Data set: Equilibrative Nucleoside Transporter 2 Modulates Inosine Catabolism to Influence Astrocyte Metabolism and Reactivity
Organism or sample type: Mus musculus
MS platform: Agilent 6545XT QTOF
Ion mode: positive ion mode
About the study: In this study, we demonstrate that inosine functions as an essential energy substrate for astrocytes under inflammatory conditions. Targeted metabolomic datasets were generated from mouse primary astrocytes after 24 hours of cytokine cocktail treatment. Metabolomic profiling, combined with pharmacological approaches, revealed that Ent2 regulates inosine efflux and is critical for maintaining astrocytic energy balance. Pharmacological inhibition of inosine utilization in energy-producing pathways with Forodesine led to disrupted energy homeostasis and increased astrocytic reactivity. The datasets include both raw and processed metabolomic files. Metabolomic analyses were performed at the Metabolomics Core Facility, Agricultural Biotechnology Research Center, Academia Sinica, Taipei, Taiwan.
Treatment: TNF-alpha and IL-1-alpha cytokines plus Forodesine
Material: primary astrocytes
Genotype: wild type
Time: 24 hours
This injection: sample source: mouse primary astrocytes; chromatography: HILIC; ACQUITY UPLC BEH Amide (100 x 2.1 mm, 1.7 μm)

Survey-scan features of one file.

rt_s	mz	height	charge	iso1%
152	113.115	5.7e2	-	-
152	180.077	5.3e2	-	-
152	148.039	4.2e2	-	-
152	114.092	4.1e2	-	-
152	296.243	3.0e2	-	-
153	134.118	4.1e2	-	-
153	169.061	3.7e2	-	-
153	383.183	3.5e2	-	-
153	148.097	2.9e2	-	-
153	374.022	1.5e3	-	-
153	92.027	1.2e3	-	-
153	110.096	1.1e3	-	-
153	394.121	9.2e2	-	-
153	205.993	9.1e2	-	-
153	76.997	7.9e2	-	-
153	183.102	5.8e2	-	-
153	100.021	5.7e2	-	-
153	157.043	5.2e2	-	-
153	237.036	4.8e2	-	-
153	175.053	4.1e2	-	-
153	103.039	3.9e2	-	-
153	259.164	3.6e2	-	-
154	217.028	8.8e2	-	-
154	124.025	5.1e2	-	-
154	78.984	3.7e2	-	-
154	196.144	8.7e2	-	-
154	215.102	5.2e2	-	-
154	143.154	4.0e2	-	-
155	219.097	6.0e2	-	-
155	142.142	5.6e2	-	-
155	154.086	3.9e2	-	-
155	283.069	1.2e3	-	-
155	241.079	9.9e2	-	-
155	331.109	8.9e2	-	-
155	101.060	7.8e2	-	-
155	155.081	7.7e2	-	-
155	96.068	6.7e2	-	-
155	393.087	6.4e2	-	-
155	152.070	6.3e2	-	-
155	109.039	5.8e2	-	-
155	116.071	4.6e2	-	-
155	228.097	4.5e2	-	-
155	88.076	4.2e2	-	-
155	359.124	3.7e2	-	-
155	180.102	3.0e2	-	-
156	128.070	6.8e2	-	-
156	144.065	5.8e2	-	-
156	74.060	4.9e2	-	-
156	454.221	4.1e2	-	-
156	73.065	3.1e2	-	-
156	211.133	2.9e2	-	-
156	100.076	9.1e2	-	-
156	160.096	5.7e2	-	-
157	102.055	1.5e3	-	-
157	303.184	1.3e3	-	-
157	111.080	7.6e2	-	-
157	153.091	6.6e2	-	-
157	194.101	5.1e2	-	-
157	391.283	4.4e2	-	-
157	136.072	3.9e2	-	-
157	75.055	1.2e3	-	-
157	109.064	6.8e2	-	-
157	204.086	6.1e2	-	-
157	156.139	5.8e2	-	-
157	155.070	4.7e2	-	-
157	142.122	3.5e2	-	-
157	196.169	3.5e2	-	-
157	146.117	3.0e2	-	-
158	176.091	4.6e2	-	-
158	108.044	4.2e2	-	-
158	155.107	3.9e2	-	-
158	168.150	3.9e2	-	-
158	225.131	5.7e2	-	-
158	425.361	5.1e2	-	-
158	166.086	3.6e2	-	-
159	218.113	6.6e2	-	-
159	110.059	3.5e2	-	-
159	149.096	2.9e2	-	-
159	250.986	2.9e2	-	-
159	178.086	1.2e3	-	-
159	197.176	1.2e3	-	-
159	140.069	7.0e2	-	-
159	143.117	6.8e2	-	-
159	157.086	4.3e2	-	-
159	237.195	4.2e2	-	-
159	96.044	3.2e2	-	-
159	179.106	3.2e2	-	-
159	95.023	2.6e2	-	-
160	342.194	1.1e3	-	-
160	181.123	3.4e2	-	-
160	105.953	2.7e2	-	-
160	144.927	5.5e2	-	-
160	137.096	4.5e2	-	-
160	80.050	3.2e2	-	-
161	201.100	1.3e3	-	-
161	194.117	9.1e2	-	-
161	126.066	8.4e2	-	-
161	202.179	7.5e2	-	-
161	99.054	6.5e2	-	-
161	393.285	3.5e2	-	-
161	83.085	3.4e2	-	-
161	116.016	1.3e3	-	-
161	136.062	7.6e2	-	-
161	55.054	6.2e2	-	-
161	84.974	4.9e2	-	-
161	421.327	3.2e2	-	-
161	153.102	3.1e2	-	-
162	114.102	7.5e2	-	-
162	417.095	3.3e2	-	-
162	123.055	1.2e3	-	-
162	436.090	3.2e2	-	-
163	88.086	7.2e2	-	-
163	88.040	2.9e2	-	-
163	251.982	3.8e2	-	-
164	670.041	5.4e2	-	-
164	539.019	4.8e2	-	-
164	242.132	4.6e2	-	-
165	91.054	8.6e2	-	-
165	648.059	5.9e2	-	-
165	626.078	4.4e2	-	-
165	116.071	3.5e2	-	-
165	360.204	3.3e2	-	-
165	398.031	1.4e3	-	-
165	501.064	9.1e2	-	-
165	119.049	6.3e2	-	-
165	189.086	5.6e2	-	-
165	545.027	5.2e2	-	-
165	376.050	4.3e2	-	-
165	171.149	3.8e2	-	-
165	121.064	3.2e2	-	-
166	128.018	1.2e3	-	-
166	163.975	9.1e2	-	-
166	103.955	7.5e2	-	-
166	795.055	6.9e2	-	-
166	303.184	5.2e2	-	-
166	214.190	5.0e2	-	-
166	95.049	4.9e2	-	-
166	217.063	3.9e2	-	-
166	420.013	1.0e3	-	-
166	273.017	6.9e2	-	-
166	222.112	6.5e2	-	-
166	147.077	3.3e2	-	-
166	107.086	2.5e2	-	-
167	123.044	1.0e3	-	-
167	266.233	9.1e2	-	-
167	127.024	8.4e2	-	-
167	153.138	6.3e2	-	-
167	276.100	6.2e2	-	-
167	131.053	3.6e2	-	-
167	137.079	3.5e2	-	-
167	817.036	3.0e2	-	-
167	92.027	1.1e3	-	-
167	130.086	8.1e2	-	-
167	294.999	6.1e2	-	-
167	147.044	5.4e2	-	-
167	222.196	3.7e2	-	-
167	330.194	3.7e2	-	-
167	81.913	2.9e2	-	-
168	166.133	5.1e2	-	-
168	166.059	4.6e2	-	-
168	413.999	4.2e2	-	-
168	261.174	3.8e2	-	-
168	180.102	2.8e2	-	-
168	393.285	2.5e2	-	-
168	332.955	5.4e2	-	-
168	174.160	3.6e2	-	-
169	98.060	1.0e3	-	-
169	113.071	7.7e2	-	-
169	441.995	5.2e2	-	-
169	208.180	4.6e2	-	-
169	359.123	4.1e2	-	-
169	435.986	4.7e2	-	-
169	142.142	4.0e2	-	-
169	157.169	3.5e2	-	-
169	143.154	3.4e2	-	-
169	82.914	2.2e2	-	-
170	201.159	7.3e2	-	-
170	335.105	5.5e2	-	-
170	463.977	3.6e2	-	-
170	185.959	1.3e3	-	-
170	342.236	4.8e2	-	-
171	94.065	4.7e2	-	-
171	288.983	4.0e2	-	-
175	316.981	7.8e2	-	-
176	226.091	7.8e2	-	-
177	310.965	6.0e2	-	-
177	332.956	4.2e2	-	-
177	165.054	1.3e3	-	-
177	182.082	9.1e2	-	-
177	123.044	5.4e2	-	-
178	95.060	4.6e2	-	-
178	200.094	1.2e3	-	-
178	104.082	6.6e2	-	-
178	229.155	4.0e2	-	-
178	441.994	3.8e2	-	-
178	457.964	3.7e2	-	-
179	144.102	1.5e3	-	-
179	139.051	4.0e2	-	-
179	83.999	3.5e2	-	-
179	83.911	1.0e3	-	-
